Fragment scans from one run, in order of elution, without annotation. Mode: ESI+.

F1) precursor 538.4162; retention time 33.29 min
m/z	104.106	124.998	167.978	184.071	240.096	301.056	538.415
RelativeIntensity	100	4	2	21	1	1	46

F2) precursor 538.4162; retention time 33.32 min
m/z	168.056	183.994	240.142	281.061	283.051	353.289	355.323	461.850	464.491	474.345	478.284	479.338	481.207	495.459	503.234	504.196	505.158	506.275	519.255	520.523	521.281	522.244
RelativeIntensity	6	6	3	4	8	3	2	3	2	3	6	2	3	2	4	2	31	2	2	39	100	4

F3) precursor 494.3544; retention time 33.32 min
m/z	142.024	155.008	210.182	322.342	340.353	420.318	476.343	494.353
RelativeIntensity	1	4	2	100	44	12	20	19

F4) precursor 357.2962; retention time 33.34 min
m/z	115.038	133.048	167.922	187.059	227.922	266.996	267.964	267.993	268.992	270.974	285.006	286.006	287.003	288.002	298.845	316.854	326.849	333.197	341.033
RelativeIntensity	31	4	2	2	4	6	22	2	22	4	23	19	100	6	2	59	16	1	6

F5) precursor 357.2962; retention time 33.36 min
m/z	115.007	125.153	133.042	139.033	199.179	217.181	231.216	233.184	245.214	263.294	265.257	266.835	268.168	268.929	269.913	303.281	313.064	321.233	339.308	340.154	341.139
RelativeIntensity	22	10	12	5	10	16	9	13	21	9	5	30	26	100	24	20	9	9	9	17	13

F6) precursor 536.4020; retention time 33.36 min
m/z	104.106	117.069	124.998	147.064	149.043	167.053	181.024	184.071	221.081	223.061	239.092	240.096	281.047	299.058	341.013	344.971	359.024	395.348	415.031	503.100	536.400
RelativeIntensity	15	1	1	1	6	1	3	4	2	1	1	6	12	12	2	2	2	1	8	1	100

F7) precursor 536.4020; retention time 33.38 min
m/z	180.978	184.061	240.179	281.029	282.102	392.281	395.409	416.108	452.071	476.227	477.276	478.198	491.403	493.068	501.430	503.115	504.171	518.471	519.183	520.112	520.856	528.290
RelativeIntensity	4	2	5	26	1	1	1	1	1	4	3	1	1	2	1	29	6	17	100	13	1	1

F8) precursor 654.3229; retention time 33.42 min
m/z	286.308	372.322	381.154	401.428	458.331	536.326	539.317	556.820	566.503	568.701	569.395	592.035	593.585	594.330	598.277	601.866	619.486	635.726	636.502	637.332	638.282	646.407
RelativeIntensity	2	3	3	3	2	4	3	3	4	5	2	3	8	8	3	3	6	8	38	100	5	4

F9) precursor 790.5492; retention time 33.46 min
m/z	184.081	410.371	422.138	522.352	591.518	605.623	627.598	649.516	664.447	670.313	688.362	699.650	705.236	729.552	730.440	731.594	732.636	747.572	754.509	772.575	773.636	781.464
RelativeIntensity	15	6	4	6	7	100	7	8	6	8	5	5	8	8	8	22	16	6	14	30	26	11

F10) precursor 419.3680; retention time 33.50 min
m/z	93.054	97.064	97.100	99.116	101.059	103.074	105.054	109.099	111.115	113.059	113.131	115.074	117.069	119.069	123.114	125.131	131.069	133.084	149.021	149.079	167.089	307.916
RelativeIntensity	20	3	11	4	22	5	6	4	6	4	3	28	4	24	3	5	100	48	37	77	45	3

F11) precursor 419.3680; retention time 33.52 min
m/z	85.077	113.116	115.001	119.053	127.141	131.003	133.079	139.074	149.016	167.014	183.214	253.268	275.036	293.203	309.254	327.290	345.331	371.371	383.383	400.315	401.361	402.338
RelativeIntensity	3	2	6	4	16	25	11	2	44	35	2	8	24	11	24	52	12	6	11	2	100	3

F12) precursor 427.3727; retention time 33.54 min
m/z	94.041	101.059	111.043	129.053	147.063	179.105	185.114	220.111	269.207	385.286	409.343
RelativeIntensity	2	45	100	81	8	2	2	2	10	5	3

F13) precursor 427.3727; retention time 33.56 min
m/z	111.004	129.033	141.161	185.179	267.938	269.163	287.207	315.164	367.261	409.275	410.275
RelativeIntensity	6	14	1	1	2	100	29	1	5	4	4

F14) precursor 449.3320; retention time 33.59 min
m/z	155.105	185.141	243.030	259.149	271.147	289.110	291.196	293.283	317.230	347.358	363.781	389.268	393.058	405.096	406.342	413.320	421.417	431.271	432.351	433.057	435.433	447.247
RelativeIntensity	8	6	9	6	7	6	9	6	9	7	9	12	21	14	16	6	11	100	37	16	7	6

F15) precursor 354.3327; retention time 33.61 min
m/z	95.085	97.100	103.074	109.100	119.069	163.131	266.996	268.975	285.006	330.917	339.034	354.332
RelativeIntensity	1	1	23	1	1	1	6	2	30	1	1	100

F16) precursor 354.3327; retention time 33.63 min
m/z	88.103	103.046	119.006	123.057	175.145	195.117	203.064	230.903	266.979	268.957	285.067	291.994	294.128	309.359	310.048	312.357	318.260	319.167	327.157	336.237	337.212	339.071
RelativeIntensity	21	29	1	2	23	2	1	1	100	4	7	2	4	2	7	2	2	4	2	19	25	7

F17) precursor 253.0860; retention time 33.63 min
m/z	95.084	98.983	108.925	109.100	113.058	116.967	123.115	126.935	132.961	150.954	168.982	193.001	195.033	195.096	196.166	211.028	211.908	229.921	235.121	235.166	235.200	239.916
RelativeIntensity	7	3	41	9	4	33	6	14	16	15	100	16	35	3	4	11	3	44	3	7	5	13

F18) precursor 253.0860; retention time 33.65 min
m/z	59.063	123.049	125.141	127.041	151.124	152.959	165.111	168.917	175.063	177.018	179.143	180.104	193.010	195.024	197.118	207.156	210.925	217.225	223.163	225.153	235.085	236.189
RelativeIntensity	24	4	2	5	6	4	4	11	5	11	2	2	35	98	7	8	100	21	2	8	96	5

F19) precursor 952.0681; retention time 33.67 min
m/z	613.386	687.874	790.632	806.564	809.012	828.582	832.396	847.603	849.553	865.572	866.716	867.476	889.698	891.474	892.917	893.608	895.304	909.614	916.587	921.214	933.857	935.086
RelativeIntensity	11	5	5	3	3	3	5	3	4	4	12	3	5	3	4	4	2	4	3	5	17	100

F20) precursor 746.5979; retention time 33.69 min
m/z	183.974	219.063	220.191	339.311	463.222	520.498	547.371	605.608	606.913	631.587	645.457	661.037	673.249	686.170	687.188	688.630	690.480	703.533	718.680	728.640	729.486	730.478
RelativeIntensity	100	14	6	2	5	2	6	20	3	2	3	4	4	4	2	2	3	3	2	36	17	3

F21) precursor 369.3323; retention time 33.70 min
m/z	95.084	97.100	102.091	106.085	109.100	111.116	123.116	135.115	147.115	149.043	161.131	164.920	175.145	204.169	233.222	243.205	259.238	267.262	322.316	324.323	327.074	328.076
RelativeIntensity	6	3	2	2	5	2	3	5	4	3	5	2	2	2	2	3	2	3	2	17	100	2

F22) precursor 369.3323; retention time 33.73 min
m/z	135.166	147.103	219.133	233.233	243.238	257.283	267.317	281.039	283.285	285.332	287.268	307.153	309.179	313.308	324.368	327.132	333.375	334.242	339.375	351.188	352.139	360.263
RelativeIntensity	9	9	9	15	14	14	71	15	9	51	10	12	16	19	28	100	9	9	45	71	19	11

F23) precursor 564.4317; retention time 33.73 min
m/z	104.106	124.998	133.085	184.071	564.431
RelativeIntensity	100	4	2	20	38

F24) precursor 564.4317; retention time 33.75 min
m/z	327.179	370.964	423.113	477.542	479.101	479.922	488.414	494.081	500.886	503.378	504.471	505.306	506.404	511.415	522.366	525.310	529.498	536.560	546.502	547.431	548.321	555.987
RelativeIntensity	3	6	3	8	11	3	3	3	3	5	7	6	3	4	4	3	3	3	32	100	4	6

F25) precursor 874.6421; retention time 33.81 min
m/z	490.486	583.415	590.158	667.613	689.669	690.792	691.589	728.447	731.657	745.535	756.529	787.618	789.915	792.426	809.805	811.215	814.573	815.678	838.428	842.705	856.513	857.619
RelativeIntensity	3	3	4	3	100	8	3	3	4	3	3	21	5	3	5	3	5	13	7	4	24	8

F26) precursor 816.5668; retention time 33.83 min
m/z	183.966	482.454	597.465	606.510	618.779	619.469	620.461	631.617	636.464	675.722	718.571	729.953	731.541	740.420	743.198	757.542	773.817	780.572	788.464	798.579	799.471	812.287
RelativeIntensity	38	18	3	3	3	5	7	16	16	3	7	3	4	3	3	15	6	29	3	100	6	3

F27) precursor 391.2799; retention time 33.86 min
m/z	71.094	113.052	148.935	166.950	260.991	277.928	279.089
RelativeIntensity	6	25	81	19	29	2	100

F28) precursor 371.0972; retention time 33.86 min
m/z	101.058	111.043	116.966	118.982	129.053	147.063	149.043	159.013	192.894	195.033	252.951	266.995	268.946	268.972	281.046	285.006	299.059	310.993	329.003	339.034	353.038	355.065
RelativeIntensity	12	27	14	2	30	7	4	2	2	98	2	15	8	4	2	76	4	9	9	3	4	100

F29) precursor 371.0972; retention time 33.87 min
m/z	111.005	129.023	146.999	241.120	259.162	329.005	353.233	355.045
RelativeIntensity	1	8	8	11	33	3	2	100

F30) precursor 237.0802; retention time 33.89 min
m/z	116.967	134.977	152.987	195.034	227.922	237.081
RelativeIntensity	79	11	3	100	1	7

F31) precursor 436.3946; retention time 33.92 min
m/z	210.925	212.887	247.152	250.957	261.176	321.184	321.949	322.934	323.934	324.923	325.970	351.151	362.270	373.061	375.388	376.172	380.318	391.346	394.914	409.491	418.294	419.328
RelativeIntensity	3	8	3	2	4	5	8	21	24	23	16	3	3	3	2	6	2	100	2	3	27	17

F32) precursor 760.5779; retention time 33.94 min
m/z	184.005	185.021	281.118	281.991	283.045	431.220	482.445	501.683	503.197	504.223	505.317	506.321	547.407	575.671	617.466	697.434	700.285	702.313	724.538	742.572	743.668	751.734
RelativeIntensity	100	4	8	4	6	3	5	3	3	3	7	2	3	10	33	3	2	3	11	79	63	3

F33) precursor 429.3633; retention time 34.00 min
m/z	98.983	149.043	172.974	208.950	318.918	341.013	359.023	361.958	370.958	371.952
RelativeIntensity	100	4	1	56	9	11	13	3	6	4

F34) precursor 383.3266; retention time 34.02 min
m/z	95.084	97.100	109.100	123.115	133.100	145.099	147.115	157.099	159.115	161.131	173.130	175.110	177.125	189.125	205.192	239.176	253.192	271.203	323.223	325.285	365.315	383.327
RelativeIntensity	6	2	5	4	2	3	3	5	5	2	2	12	2	3	2	3	4	3	2	2	26	100

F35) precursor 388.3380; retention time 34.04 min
m/z	91.053	118.085	119.084	133.084	186.810	198.012	198.808	296.327	297.333	328.954	373.104
RelativeIntensity	62	8	5	8	3	2	2	100	4	3	2

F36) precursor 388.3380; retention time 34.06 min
m/z	128.922	182.114	195.139	243.207	269.325	284.083	302.866	303.822	325.130	328.376	331.277	333.337	342.285	343.246	344.137	347.291	349.909	353.230	356.270	360.108	370.243	371.232
RelativeIntensity	2	1	2	1	2	1	5	3	3	9	4	2	5	3	5	2	2	3	3	4	18	100

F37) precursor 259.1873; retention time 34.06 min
m/z	156.958	205.050	217.015	228.076	241.152	241.191
RelativeIntensity	49	31	100	30	51	50

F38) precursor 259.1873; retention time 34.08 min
m/z	120.967	123.026	129.121	147.100	150.146	154.189	156.034	159.127	175.128	177.162	187.044	199.223	213.166	215.147	218.173	223.042	224.031	227.102	231.221	232.001	241.201	242.161
RelativeIntensity	9	4	27	80	7	4	3	3	6	9	6	23	12	7	10	8	6	7	7	12	100	16

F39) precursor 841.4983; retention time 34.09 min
m/z	98.892	106.885	117.073	117.996	159.166	184.071	185.075	207.995	216.198	342.778	348.381	594.704	610.901	622.517	634.567	658.492
RelativeIntensity	2	2	2	2	2	100	10	16	2	2	2	2	2	2	4	4

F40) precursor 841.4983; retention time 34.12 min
m/z	184.079	208.040	517.433	572.235	581.632	631.574	634.552	656.602	666.583	700.618	752.892	756.516	782.602	783.838	793.020	798.046	805.940	819.853	823.025	823.801	824.579	825.334
RelativeIntensity	33	8	11	11	100	7	20	47	9	12	9	33	59	9	7	31	10	9	19	63	13	9

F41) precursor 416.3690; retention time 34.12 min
m/z	91.053	117.068	119.084	132.101	296.327	297.275	298.343
RelativeIntensity	2	1	100	1	24	1	3

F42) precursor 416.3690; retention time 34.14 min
m/z	259.252	283.138	296.352	297.299	298.358	311.381	330.998	356.144	371.297	372.227	380.434	381.198	398.366	399.367	407.943
RelativeIntensity	3	2	17	4	5	2	2	1	100	2	2	3	13	14	5

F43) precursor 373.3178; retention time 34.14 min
m/z	101.059	102.063	104.991	106.906	111.043	112.046	129.053	130.056	131.057	140.989	147.063	169.083	187.094	246.957	268.994	284.264	285.006	286.008	287.003	312.295	357.063	363.954
RelativeIntensity	18	5	4	4	38	17	34	24	8	5	9	5	35	20	10	6	19	8	57	12	100	8

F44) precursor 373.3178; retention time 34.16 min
m/z	129.023	130.062	147.104	148.064	149.092	227.284	241.242	242.223	243.221	259.079	260.250	261.243	288.095	301.353	311.362	312.387	313.154	315.078	329.022	355.396	357.055	361.294
RelativeIntensity	7	5	1	4	3	1	2	3	4	5	16	24	1	1	3	2	2	3	2	8	100	1

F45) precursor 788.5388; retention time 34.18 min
m/z	184.030	313.292	401.369	512.809	513.424	529.250	603.574	641.453	690.654	706.240	727.040	728.399	729.432	730.442	731.349	752.490	753.607	761.301	762.473	769.892	770.706	771.602
RelativeIntensity	33	78	9	3	94	13	45	23	4	3	7	13	5	6	9	5	3	5	7	5	17	100

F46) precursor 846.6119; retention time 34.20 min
m/z	184.109	510.581	519.327	618.535	639.688	659.599	661.760	705.638	747.630	748.540	759.667	761.833	775.159	784.906	785.556	787.582	788.535	810.084	810.790	814.624	828.675	829.610
RelativeIntensity	7	5	4	3	8	9	100	6	4	4	20	4	4	8	4	37	11	4	8	8	79	13

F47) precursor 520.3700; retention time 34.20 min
m/z	95.084	98.983	109.100	133.084	142.024	155.008	182.040	184.071	225.082	264.264	348.358	366.368	431.038	446.333	502.358	520.368
RelativeIntensity	1	1	1	3	1	5	1	2	1	1	100	43	2	12	15	11

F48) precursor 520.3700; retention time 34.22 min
m/z	173.026	348.350	366.382	367.229	446.362	477.337	502.373	503.301	503.963
RelativeIntensity	1	4	29	1	1	3	100	13	2

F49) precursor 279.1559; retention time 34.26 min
m/z	135.100	141.089	149.013	151.095	163.175	164.976	167.007	173.160	177.228	195.122	203.145	205.072	219.172	220.924	225.132	233.173	243.202	244.290	250.852	255.982	261.192	262.094
RelativeIntensity	1	6	30	3	1	2	15	4	2	9	2	100	11	3	2	5	1	2	3	2	22	7

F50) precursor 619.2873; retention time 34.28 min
m/z	305.139	361.203	417.220	473.423	507.274	533.333	534.390	559.468	561.507	563.283	575.466	589.305	601.483
RelativeIntensity	2	4	6	5	7	3	1	2	1	60	1	100	3

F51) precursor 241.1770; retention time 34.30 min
m/z	73.068	95.005	105.145	109.089	111.079	115.149	123.139	129.005	135.181	141.062	147.070	153.171	167.166	181.025	181.941	194.132	199.117	205.213	208.946	213.176	223.134	224.060
RelativeIntensity	2	5	4	2	2	2	4	1	8	1	2	3	4	8	2	2	13	35	1	4	100	10

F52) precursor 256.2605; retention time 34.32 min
m/z	57.081	110.136	116.000	136.158	137.945	149.973	156.025	164.179	168.184	194.019	196.147	198.153	210.170	211.038	214.166	214.985	220.103	228.098	229.064	238.157	239.165	240.210
RelativeIntensity	6	6	7	4	7	5	4	8	9	7	6	9	19	10	6	10	26	14	10	100	47	7

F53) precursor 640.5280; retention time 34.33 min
m/z	93.087	97.100	105.043	111.115	116.890	117.089	133.084	159.078	177.109	191.836	193.149	194.096	220.851	283.259	320.069	322.323	359.116	445.323	527.171	584.238	597.273
RelativeIntensity	2	9	3	5	3	11	100	12	18	3	3	3	3	6	3	3	3	3	4	6	3

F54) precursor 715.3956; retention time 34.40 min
m/z	184.071	491.146	547.209	603.270	659.332	715.394
RelativeIntensity	3	2	17	100	79	59

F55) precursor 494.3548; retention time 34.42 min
m/z	142.024	155.008	322.343	340.353	420.318	476.343	494.353
RelativeIntensity	1	5	100	42	12	19	19

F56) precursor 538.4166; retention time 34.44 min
m/z	104.106	124.998	149.043	167.978	184.071	269.096	270.099	281.047	283.045	299.058	300.057	301.056	417.029	477.266	538.416
RelativeIntensity	100	4	2	2	19	1	1	2	2	2	1	2	2	2	42

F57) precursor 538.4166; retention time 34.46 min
m/z	269.157	270.133	281.119	282.124	282.981	300.851	442.714	452.980	453.984	460.483	477.218	478.085	479.097	495.049	499.944	503.494	505.100	520.209	521.193	522.184	529.639	536.767
RelativeIntensity	3	2	6	3	7	2	3	2	2	4	15	6	3	4	2	3	27	33	100	10	5	2

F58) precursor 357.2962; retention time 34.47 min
m/z	115.038	128.952	209.913	227.922	229.920	237.918	266.995	267.964	267.995	268.993	270.972	276.811	285.006	286.006	287.003	288.002	298.843	316.854	317.856	326.849	340.013	341.032
RelativeIntensity	24	2	2	14	2	5	4	24	5	19	4	2	22	18	100	7	2	76	3	22	2	3

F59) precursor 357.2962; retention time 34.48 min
m/z	87.040	114.941	132.988	200.250	217.169	227.162	245.131	259.202	265.312	266.965	267.996	269.008	269.982	283.212	285.047	297.069	306.107	313.049	321.218	339.222	340.227	341.118
RelativeIntensity	3	34	19	3	5	23	100	3	7	6	6	15	7	3	3	3	3	3	5	53	18	5

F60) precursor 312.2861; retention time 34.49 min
m/z	95.085	109.100	128.952	196.232	227.923	253.188	253.887	271.895
RelativeIntensity	10	10	17	10	10	16	100	10

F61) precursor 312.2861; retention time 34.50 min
m/z	141.155	181.221	183.095	185.095	210.072	212.208	223.039	223.971	234.073	238.098	241.022	251.126	252.119	253.114	254.239	256.225	263.235	267.125	268.052	294.153	295.150	303.321
RelativeIntensity	3	6	11	7	7	4	6	3	9	4	4	7	6	7	7	6	10	14	9	59	100	4

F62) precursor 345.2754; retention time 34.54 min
m/z	161.071	173.123	175.140	189.086	203.097	215.156	217.118	221.157	223.195	229.143	235.134	237.193	243.123	249.111	263.239	271.181	285.231	289.220	295.211	303.272	313.222	327.255
RelativeIntensity	11	7	14	16	35	11	18	7	9	10	12	7	8	15	24	8	26	15	18	11	100	9

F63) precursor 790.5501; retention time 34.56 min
m/z	184.015	505.315	506.378	587.649	591.396	605.539	606.160	607.444	662.712	685.041	686.312	703.652	705.237	723.462	731.543	746.066	747.498	748.699	756.789	772.620	773.517	782.216
RelativeIntensity	7	7	15	7	10	100	6	4	4	7	10	10	6	7	48	4	6	4	5	39	25	6

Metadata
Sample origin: Homo sapiens
MS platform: LTQ Orbitrap Velos
Strain: Calu-3
Extract: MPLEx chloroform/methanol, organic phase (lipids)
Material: cultured lung cells, lipid extract
Time: 7 h
Treatment: pandemic H1N1 influenza virus (Cal04)
Method: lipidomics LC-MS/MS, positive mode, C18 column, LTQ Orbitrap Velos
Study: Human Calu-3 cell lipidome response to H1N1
